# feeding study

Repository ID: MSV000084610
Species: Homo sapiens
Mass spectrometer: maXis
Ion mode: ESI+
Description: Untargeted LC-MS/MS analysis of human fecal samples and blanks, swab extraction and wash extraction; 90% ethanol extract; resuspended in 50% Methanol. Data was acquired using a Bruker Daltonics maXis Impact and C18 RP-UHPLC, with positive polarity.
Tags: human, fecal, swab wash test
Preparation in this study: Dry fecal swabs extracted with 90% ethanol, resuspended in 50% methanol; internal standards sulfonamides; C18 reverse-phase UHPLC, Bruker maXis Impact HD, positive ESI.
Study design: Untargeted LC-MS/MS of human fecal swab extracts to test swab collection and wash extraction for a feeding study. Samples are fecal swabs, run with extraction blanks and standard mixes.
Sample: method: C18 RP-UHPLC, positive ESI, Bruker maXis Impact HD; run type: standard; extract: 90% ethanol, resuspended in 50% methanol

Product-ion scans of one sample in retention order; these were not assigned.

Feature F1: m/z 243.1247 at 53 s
ProductMz	97.0072	107.0843	137.0952	141.9599	157.0151	163.1208	173.1061	176.9391	214.1228	215.1318	216.1128	243.1256
Int.	52	57	51	76	77	56	85	51	70	219	101	1000

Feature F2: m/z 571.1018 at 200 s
ProductMz	157.0176	226.0233	279.0992	293.0162	295.1175	295.1550	297.1322	301.0722	302.0789	303.0790	311.0689
Int.	22	25	25	276	122	42	30	1000	95	54	25

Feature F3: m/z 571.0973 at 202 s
ProductMz	156.0110	271.0292	293.0149	295.0151	295.0742	295.1140	301.0735	302.0778	303.0682	319.0899	363.0064
Int.	64	39	151	26	26	133	1000	222	48	21	24

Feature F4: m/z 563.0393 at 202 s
ProductMz	156.0128	209.0785	271.0307	283.1114	293.0136	293.0952	293.1281	294.0186	295.0079	295.1165	295.1520	301.0768	311.0219	363.0126
Int.	86	44	27	54	1000	28	64	134	115	184	118	128	55	52

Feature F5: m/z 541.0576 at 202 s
ProductMz	92.0499	108.0443	156.0114	157.0150	158.0085	265.1004	267.1195	271.0324	272.0329	273.0314
Int.	46	75	1000	80	35	25	44	727	108	53

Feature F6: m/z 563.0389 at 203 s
ProductMz	156.0122	209.0820	271.0312	293.0144	293.1028	293.1373	294.0182	295.0090	295.1155	295.1547	296.1158	301.0718	311.0209	345.0067	363.0084
Int.	45	46	38	1000	25	35	145	84	141	81	40	79	78	33	66

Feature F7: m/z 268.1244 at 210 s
ProductMz	65.0401	92.0494	96.0444	108.0446	109.0558	110.0597	111.0817	116.0266	119.0853	123.0809	156.0113	186.2213
Int.	56	642	44	1000	50	61	39	93	74	61	845	38

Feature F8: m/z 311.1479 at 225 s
ProductMz	121.0638	123.0410	163.0729	165.0515	181.0837	182.0602	210.0551	210.0919	211.0591	211.0945	218.1228	223.0612	223.0887	236.0725	238.0871	239.0906	282.0774	283.0820	309.1277	311.1511
Int.	60	68	58	52	53	122	117	96	45	47	46	60	73	49	1000	117	511	167	122	56

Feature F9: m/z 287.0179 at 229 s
ProductMz	65.0377	92.0498	93.0539	108.0442	109.0488	110.0605	130.0170	132.0135	156.0117	157.0145	158.0090	219.0437
Int.	39	699	55	1000	63	71	108	38	958	64	64	20

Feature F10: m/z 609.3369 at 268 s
ProductMz	89.0611	97.0646	102.0720	133.0841	139.0070	169.0850	177.1108	181.0863	197.0760	209.0786	211.0954	235.0654	247.1285	267.1158	279.1210	295.1188	295.1585	311.1432	323.1485	327.1440	327.1766	337.1480	351.1800	353.1579	365.1618	369.1945	607.3252	609.3387
Int.	29	36	24	27	27	28	30	33	29	27	29	23	26	29	29	32	26	32	43	23	22	25	24	26	39	25	126	1000

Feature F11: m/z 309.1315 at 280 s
ProductMz	92.0495	108.0450	113.0597	121.1016	123.0415	123.0819	127.0533	141.0514	149.0133	154.0624	155.0691	156.0123	156.0772	157.0167	157.0833	158.1082	162.9887	173.0596	189.0400	193.0844	218.0240	230.0820	237.1132	245.1035	249.1153	251.1240	307.1490	309.1298
Int.	252	419	42	33	43	43	27	35	32	167	75	364	1000	34	48	28	28	86	33	56	193	63	37	120	28	41	49	48

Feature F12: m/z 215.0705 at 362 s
ProductMz	84.9966	97.0654	97.9903	103.0057	107.0857	121.0184	123.0799	131.9730	156.0808	184.1128	185.1151	195.0589	196.1112	212.1070	213.1111
Int.	45	31	42	41	45	22	64	28	36	1000	114	27	30	566	108

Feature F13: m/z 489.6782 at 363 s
ProductMz	268.0973	269.1005	286.1077	298.0754	305.0823	314.0866	315.0892	316.0865	319.0978	328.1022	329.1050	333.1133	334.1025	342.0671	342.1178	343.1198	344.1151	360.0760	370.0971	378.0869	388.1074	489.6779
Int.	390	64	22	23	56	269	23	47	141	515	56	370	62	21	1000	101	23	23	29	27	78	65

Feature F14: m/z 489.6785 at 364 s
ProductMz	242.1178	268.0979	269.1007	276.0919	280.0651	286.1075	298.0770	305.0820	314.0875	315.0906	316.0856	319.0980	320.0976	328.1021	329.1053	333.1130	334.0984	335.1049	342.1181	343.1205	344.1161	360.0755	370.0974	378.0849	388.1071	389.1089	489.6771
Int.	20	536	97	29	28	24	44	65	330	36	62	172	27	587	60	361	103	31	1000	131	23	31	51	45	118	22	49

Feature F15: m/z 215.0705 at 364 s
ProductMz	97.0629	97.9941	103.0052	105.0707	113.9630	115.0542	121.0177	123.0806	129.0701	162.0899	184.1127	185.1149	188.0702	189.1145	190.0862	190.1206	200.1030	212.1065	213.1102
Int.	41	46	85	91	79	42	75	133	59	200	1000	94	50	63	151	61	47	756	102

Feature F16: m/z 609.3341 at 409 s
ProductMz	97.0642	123.0420	123.0806	137.0583	177.0894	181.0844	193.0839	195.1003	197.0811	209.0792	211.0931	223.0964	237.1092	251.1250	271.1146	279.1220	293.1380	295.1180	295.1526	307.1515	309.1657	311.1481	319.2257	323.1452	335.1468	339.1430	607.3256	609.3408
Int.	153	121	131	100	79	143	116	81	110	177	123	115	140	105	70	72	109	112	94	94	76	82	76	88	83	79	144	1000

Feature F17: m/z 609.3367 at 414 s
ProductMz	97.0654	121.1012	123.0420	123.0815	137.0582	169.0856	181.0852	193.0842	195.0998	207.0989	209.0783	223.0945	237.1110	253.1023	255.1210	265.1051	267.1193	279.1219	295.1176	295.1488	307.1176	307.1518	311.1495	323.1450	337.1641	367.1700	607.3236	609.3386
Int.	123	80	166	118	156	71	140	95	83	68	81	104	142	86	100	81	75	69	68	81	68	93	88	80	88	72	134	1000

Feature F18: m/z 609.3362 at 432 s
ProductMz	97.0644	123.0424	123.0808	137.0583	153.0908	164.0810	165.0519	181.0851	193.0840	195.0986	197.0782	209.0797	237.1107	251.1257	255.1237	277.1448	293.1344	295.1171	295.1495	307.1502	309.1343	311.1448	321.1347	323.1458	329.1495	339.1410	607.3321	609.3395
Int.	95	161	73	61	52	54	56	69	81	52	80	90	74	75	59	54	60	65	77	95	59	57	53	70	63	54	100	1000

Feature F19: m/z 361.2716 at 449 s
ProductMz	83.0495	95.0858	97.0653	99.0413	109.0656	109.1003	111.0823	113.0589	119.0859	123.0832	123.1177	139.0716	157.0849	159.1160	165.0945	179.1070	197.0821	207.0999	211.0931	271.1122	359.2545	361.2720
Int.	48	60	164	66	119	62	98	84	48	105	57	98	51	45	87	59	100	66	50	47	65	1000

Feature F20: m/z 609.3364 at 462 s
ProductMz	113.0616	123.0423	123.0808	137.0584	179.0695	181.0832	183.0644	195.1003	197.0776	209.0781	221.1159	223.0944	237.1092	251.0907	251.1270	255.1222	267.1225	293.1375	295.1192	295.1522	307.1533	309.1312	311.1477	323.1435	329.1587	341.1603	607.3390	609.3391
Int.	49	66	48	75	41	63	42	89	72	81	41	56	54	41	52	58	46	47	45	73	74	40	70	93	40	50	63	1000

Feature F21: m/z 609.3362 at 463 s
ProductMz	97.0662	99.0446	123.0415	123.0814	137.0550	181.0836	193.0853	195.1017	197.0779	209.0784	237.1107	251.0884	251.1274	253.1045	265.1017	293.1366	295.1511	309.1673	311.1491	323.1487	325.1609	329.1524	339.1436	351.1794	423.2385	607.3199	607.4289	609.3416
Int.	60	54	104	83	45	72	50	45	56	73	127	41	49	49	48	52	47	53	71	72	52	62	42	47	41	119	45	1000

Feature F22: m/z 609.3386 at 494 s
ProductMz	99.0449	123.0409	123.0816	135.0793	137.0580	177.0898	181.0836	193.0833	195.0991	197.0794	209.0790	223.0944	235.1320	237.1084	251.1267	253.1040	265.1054	281.1387	293.1361	295.1511	307.1529	309.1297	309.1664	311.1486	323.1475	365.1918	607.3237	609.3394
Int.	49	109	48	32	59	42	45	39	47	49	53	46	39	59	46	32	43	33	33	42	51	41	34	68	61	42	130	1000

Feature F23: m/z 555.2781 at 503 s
ProductMz	97.0654	123.0419	123.0811	137.0591	179.0702	181.0833	193.0845	195.0985	197.0784	209.0781	223.0648	225.0469	235.1312	237.1093	251.1271	253.1073	255.1191	267.1191	281.1358	283.2608	293.1369	295.1178	295.1505	307.1530	311.1466	311.2957	553.2940	555.2773
Int.	241	1000	429	222	243	510	340	236	256	467	261	235	241	424	432	269	269	234	237	225	247	268	258	247	325	377	243	254

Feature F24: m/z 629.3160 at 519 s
ProductMz	97.0648	123.0424	123.0802	137.0573	181.0860	183.0636	193.0821	195.1002	197.0800	209.0799	223.0943	237.1105	251.1266	253.1033	255.1198	267.1191	295.1133	295.1521	311.1444	323.1463	325.1606	327.1412	329.1599	341.1559	385.1841	626.3413	627.3058	629.3173
Int.	328	1000	539	503	509	294	333	483	605	417	330	511	241	266	565	285	242	411	412	596	303	265	745	579	270	261	345	352

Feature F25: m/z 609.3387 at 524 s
ProductMz	97.0660	123.0429	123.0809	123.1170	137.0565	153.0539	179.0698	181.0835	193.0861	195.0996	197.0781	209.0789	211.0937	237.1097	251.1279	253.1069	265.1056	267.1188	293.1380	295.1147	295.1508	311.1457	313.1622	323.1479	329.1554	337.1649	607.3220	609.3387
Int.	37	144	59	30	32	33	33	97	40	52	53	51	48	81	45	34	33	51	50	44	56	53	31	57	49	31	73	1000

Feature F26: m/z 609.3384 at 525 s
ProductMz	95.0850	97.0648	109.0652	113.0617	123.0417	123.1190	137.0573	169.0883	179.0674	179.1070	181.0854	183.0623	193.0819	195.1000	197.0786	209.0797	211.0944	237.1116	255.1222	291.1552	295.1522	307.1521	323.1485	329.1566	341.1577	351.1771	607.3241	609.3408
Int.	32	41	34	34	67	31	51	31	43	48	62	35	47	62	50	46	36	79	34	31	61	37	59	53	34	47	112	1000

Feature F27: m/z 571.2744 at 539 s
ProductMz	123.0414	123.0809	137.0578	137.0964	165.0524	179.1038	181.0852	193.0843	195.1004	197.0796	209.0791	223.0946	237.1111	239.1272	251.1253	253.1046	255.1203	265.1430	267.1212	269.1381	283.1173	295.1532	309.1340	311.1459	313.1579	325.1642	329.1577	569.3112
Int.	993	528	637	268	262	293	951	446	667	864	543	394	550	268	355	412	416	266	363	260	287	517	260	409	269	293	1000	859

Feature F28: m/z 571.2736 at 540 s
ProductMz	109.1004	123.0415	123.0806	137.0557	137.0979	179.0690	181.0815	183.0620	195.0996	197.0797	209.0780	211.0949	223.0942	237.1082	251.1256	253.1053	255.1221	267.1194	269.1362	295.1167	295.1516	297.1323	309.1319	311.1526	323.1483	325.1617	329.1553	569.3120
Int.	325	1000	355	792	299	390	505	367	374	782	939	432	329	552	509	362	435	403	299	336	478	389	400	382	326	371	887	947

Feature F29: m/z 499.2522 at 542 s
ProductMz	97.0632	109.1012	123.0414	123.0806	137.0571	137.0970	139.0744	163.0752	177.0887	179.0685	179.1037	181.0831	183.0626	193.0837	195.0993	197.0806	209.0783	221.1133	223.0944	235.1300	237.1098	251.1248	255.1226	267.1199	293.1344	295.1518	369.1864	497.2700
Int.	212	233	1000	599	605	214	213	218	254	214	368	723	231	454	438	459	526	293	441	257	777	338	405	333	223	496	213	527

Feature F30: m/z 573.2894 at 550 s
ProductMz	109.1007	111.0782	123.0412	123.0814	137.0575	137.0952	139.0731	179.0674	179.1069	181.0836	183.0639	193.0843	195.0989	197.0790	209.0788	211.0955	237.1118	251.1269	253.1043	253.1418	255.1217	269.1379	283.1134	295.1522	311.1480	313.1627	329.1566	571.4678
Int.	296	272	831	531	673	434	289	400	469	646	417	325	550	727	426	383	612	280	272	280	560	269	266	299	495	382	1000	812

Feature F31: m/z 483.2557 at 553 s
ProductMz	109.1009	121.0621	123.0413	123.0802	123.1170	137.0586	137.0969	139.0743	177.0896	179.0675	179.1048	181.0847	183.0629	193.0846	195.1001	197.0776	209.0787	223.0951	237.1108	251.1258	255.1185	277.1413	283.1136	293.1375	295.1520	353.1919	481.2611	483.2573
Int.	295	195	687	557	172	259	207	168	269	333	202	357	195	337	226	205	357	305	739	200	173	208	176	184	288	173	1000	214

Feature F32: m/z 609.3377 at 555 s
ProductMz	95.0856	97.0657	109.1013	123.0422	123.0809	123.1165	137.0586	139.0752	179.1062	181.0845	193.0850	195.0999	197.0781	209.0796	211.0931	223.0956	235.1300	237.1103	251.1256	255.1230	293.1374	295.1497	307.1531	311.1452	323.1481	337.1592	607.3244	609.3389
Int.	31	34	33	73	55	45	58	34	50	55	41	51	63	51	50	32	35	62	33	38	33	63	33	48	65	40	82	1000

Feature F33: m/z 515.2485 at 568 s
ProductMz	97.0650	109.1007	121.0624	123.0422	123.0798	137.0572	139.0748	165.0546	179.0695	179.1057	181.0841	183.0628	193.0822	195.0996	197.0789	207.1014	209.0786	223.0936	235.1320	237.1101	251.1260	253.1036	255.1216	256.2633	267.1193	269.1328	271.1146	325.1617
Int.	351	249	246	1000	476	624	306	229	404	261	610	231	229	526	591	232	369	249	256	437	345	241	517	238	304	300	262	259

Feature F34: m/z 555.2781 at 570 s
ProductMz	97.0647	123.0425	123.0807	137.0578	169.0858	177.0892	179.0681	179.1061	181.0855	193.0825	195.1003	197.0790	209.0778	221.1161	223.0954	235.1298	237.1111	251.1252	255.1199	279.1219	293.1405	295.1165	295.1519	309.1686	311.1462	311.2955	313.1635	553.2887
Int.	270	1000	503	391	203	222	287	251	499	374	455	335	540	227	335	217	621	295	291	230	218	244	476	216	289	224	237	617

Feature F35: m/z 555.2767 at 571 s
ProductMz	123.0422	123.0806	123.1180	137.0579	137.0951	139.0746	179.1058	181.0842	193.0850	195.1000	197.0784	209.0790	211.0930	223.0934	235.1305	237.1110	251.1262	253.1068	255.1204	267.1219	295.1168	295.1516	309.1322	309.1675	311.1458	351.1781	553.2885	555.2806
Int.	1000	351	297	484	279	359	325	604	382	538	500	554	324	348	352	652	455	319	403	263	308	837	405	292	608	370	769	331

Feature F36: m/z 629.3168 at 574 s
ProductMz	97.0650	123.0418	123.0802	137.0572	179.1055	181.0832	193.0828	195.1006	197.0785	209.0785	235.1339	237.1106	251.1267	253.1039	255.1216	267.1216	295.1498	297.1321	309.1293	311.1455	323.1449	325.1613	327.1403	329.1570	341.1593	626.3481	627.3188	629.3137
Int.	292	940	517	544	340	555	364	470	563	455	345	592	255	299	454	309	372	296	254	480	500	494	277	1000	326	301	434	285

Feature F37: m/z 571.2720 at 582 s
ProductMz	113.0602	123.0419	123.0808	137.0574	179.0680	181.0856	183.0644	193.0838	195.0998	197.0790	209.0794	211.0956	223.0931	235.1298	237.1105	239.0882	255.1206	267.1201	279.1201	283.1155	295.1489	297.1292	311.1468	313.1617	325.1633	329.1590	569.3143	571.2737
Int.	167	599	468	423	198	477	216	268	273	232	374	168	171	162	470	168	290	228	171	218	328	161	282	202	255	541	1000	180

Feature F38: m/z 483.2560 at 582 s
ProductMz	97.0644	109.0639	109.1022	113.0603	121.0623	121.1002	123.0422	123.0806	123.1168	124.0871	139.0758	163.0732	177.0892	179.0688	179.1050	181.0841	193.0834	195.1004	209.0791	221.1154	223.0947	235.1306	237.1101	251.1254	255.1212	295.1519	481.2637	483.2579
Int.	171	148	281	215	147	164	562	402	278	463	158	202	160	207	192	274	223	283	320	173	203	247	499	232	162	306	1000	147

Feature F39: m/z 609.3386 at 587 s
ProductMz	97.0644	123.0421	123.0805	137.0575	155.1064	181.0832	193.0845	195.1004	197.0783	209.0801	223.0961	237.1080	251.1256	253.1074	255.1198	293.1346	295.1516	307.1520	309.1301	311.1447	313.1633	323.1480	325.1612	329.1560	337.1626	341.1596	607.3238	609.3391
Int.	90	128	99	70	49	89	77	51	87	86	45	73	49	50	59	59	58	48	51	49	48	73	40	53	45	41	109	1000

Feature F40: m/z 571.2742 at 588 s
ProductMz	113.0602	121.1035	123.0417	123.0802	137.0582	137.0966	139.0737	177.0906	181.0834	183.0632	193.0835	195.1005	197.0795	209.0770	211.0950	221.1166	223.0936	237.1105	253.1051	255.1215	267.1206	271.1134	295.1497	311.1475	323.1442	325.1593	329.1562	569.3125
Int.	186	172	568	299	321	228	227	176	417	185	329	240	303	263	209	170	210	477	200	268	267	178	189	292	238	317	433	1000

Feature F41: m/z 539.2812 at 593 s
ProductMz	97.0651	109.1009	123.0417	123.0798	124.0860	137.0572	137.0968	163.1121	177.0902	179.0680	179.1049	181.0844	193.0846	195.1007	209.0806	221.1152	223.0949	235.1303	237.1105	251.1240	282.2797	283.1149	283.2818	293.1354	295.1164	295.1467	299.3065	537.2631
Int.	323	408	671	631	252	281	333	206	227	225	236	562	324	343	237	242	251	224	506	276	1000	222	250	271	202	333	246	381

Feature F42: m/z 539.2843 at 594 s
ProductMz	95.0869	97.0649	99.0440	109.1008	113.0598	121.1006	123.0418	123.0802	123.1167	124.0861	137.0581	137.0958	155.1063	179.0677	181.0836	193.0860	195.0996	209.0793	223.0942	237.1110	267.1224	279.1200	282.2813	283.2833	295.1519	299.3093	537.2614	539.2776
Int.	226	235	217	351	234	215	524	461	278	277	252	223	215	233	353	260	271	504	351	410	221	265	1000	241	333	254	287	354

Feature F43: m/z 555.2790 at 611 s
ProductMz	97.0651	99.0436	109.0998	121.1008	123.0419	123.0806	124.0863	137.0580	137.0963	169.0873	179.0681	179.1054	181.0834	193.0840	195.1015	197.0790	209.0775	223.0941	237.1109	251.1250	253.1064	255.1213	295.1169	295.1519	309.1705	311.1464	313.1661	553.2829
Int.	517	280	247	241	881	630	728	586	362	254	310	288	676	290	519	365	285	267	493	250	410	474	441	448	271	472	235	1000

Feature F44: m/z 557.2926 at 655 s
ProductMz	97.0650	99.0432	121.1004	123.0423	123.0802	124.0868	125.0953	137.0573	137.0964	139.0743	141.0931	155.1077	157.0872	163.1130	165.0908	169.0849	179.1065	181.0855	193.0847	195.1017	197.0779	237.1115	251.1229	255.1202	295.1530	311.1424	555.2842	557.2922
Int.	431	207	246	568	1000	965	196	368	460	368	206	223	204	201	228	210	279	536	248	436	340	499	218	205	246	226	278	269

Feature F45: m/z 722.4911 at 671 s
ProductMz	109.1026	123.0438	123.0801	123.1165	137.0578	209.0798	237.1097	255.1201	311.1477	341.1597	365.1579	369.1868	383.1416	439.2044	495.2677	496.2705	497.2733	551.3286	552.3336	553.3345	607.3922	608.3944	609.3983	663.4546	664.4586	665.4609	685.4329	686.4421
Int.	27	48	74	30	28	27	47	30	31	26	32	25	29	132	860	249	65	1000	317	89	852	369	66	631	250	65	151	27

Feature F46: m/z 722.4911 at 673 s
ProductMz	109.1018	123.0413	123.0814	137.0583	137.0972	179.1059	181.0847	193.0843	197.0788	209.0799	381.1888	385.1855	439.2054	440.2076	495.2661	496.2700	497.2756	551.3305	552.3325	553.3356	607.3920	608.3966	609.4018	663.4538	664.4576	665.4598	685.4357	686.4366
Int.	31	29	47	29	31	26	26	27	26	29	37	24	170	53	819	261	49	1000	385	80	976	386	72	640	298	61	154	32

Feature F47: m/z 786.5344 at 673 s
ProductMz	122.0975	123.0420	123.0802	124.0871	125.0914	137.0584	141.0905	169.0861	209.0811	237.1130	255.1216	267.1256	329.1564	385.1808	387.1997	425.2157	439.2076	443.2222	495.2672	496.2691	551.3289	552.3317	607.3918	608.3929	609.3972	663.4529	664.4571	665.4625
Int.	45	48	70	1000	92	43	32	39	36	43	39	38	53	38	51	38	59	33	308	81	423	196	365	193	60	368	211	62

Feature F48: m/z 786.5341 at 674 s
ProductMz	122.0962	123.0417	123.0808	124.0871	125.0592	125.0894	137.0581	209.0810	235.1323	237.1100	251.1284	255.1184	295.1512	329.1595	425.2196	439.2036	495.2671	496.2729	497.2741	551.3297	552.3344	553.3354	607.3929	608.3988	609.3939	663.4531	664.4567	665.4596
Int.	38	32	59	1000	44	65	27	21	25	38	34	24	23	31	24	51	264	106	26	407	158	34	359	165	41	319	155	41

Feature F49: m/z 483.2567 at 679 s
ProductMz	97.0650	109.0643	109.1013	121.1034	123.0423	123.0803	123.1171	124.0868	137.0565	137.0964	139.0756	151.0763	153.0549	169.0879	177.0886	179.1062	181.0852	193.0837	195.1002	209.0792	209.1153	221.1168	223.0928	235.1329	237.1104	251.1297	481.2593	483.2591
Int.	158	86	124	130	83	431	128	1000	125	260	117	76	96	78	117	127	86	109	92	86	78	102	132	88	169	78	467	137

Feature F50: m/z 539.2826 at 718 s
ProductMz	123.0412	123.0810	124.0875	137.0587	177.0888	179.0691	179.1064	181.0840	193.0836	195.0978	197.0801	223.0950	235.1331	237.1100	251.1280	253.1053	265.1034	267.1222	277.1413	281.2998	282.2818	293.1358	295.1172	295.1514	299.3048	323.1470	351.1770	537.2589
Int.	611	197	362	262	226	222	296	234	198	191	260	233	192	465	278	178	243	181	188	178	1000	231	274	269	204	188	229	328

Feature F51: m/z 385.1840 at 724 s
ProductMz	97.0668	111.0448	121.0624	123.0412	123.0805	125.0212	137.0545	138.0654	139.0733	163.0723	164.0812	177.0920	179.0673	181.0833	183.0628	193.0844	195.1016	197.0762	209.0760	221.1155	235.1308	237.1095	251.1237	253.1049	255.1202	256.1246	383.2061	385.1809
Int.	109	90	206	591	190	106	181	186	119	120	99	114	271	225	520	119	300	214	131	98	103	258	102	184	1000	89	138	100
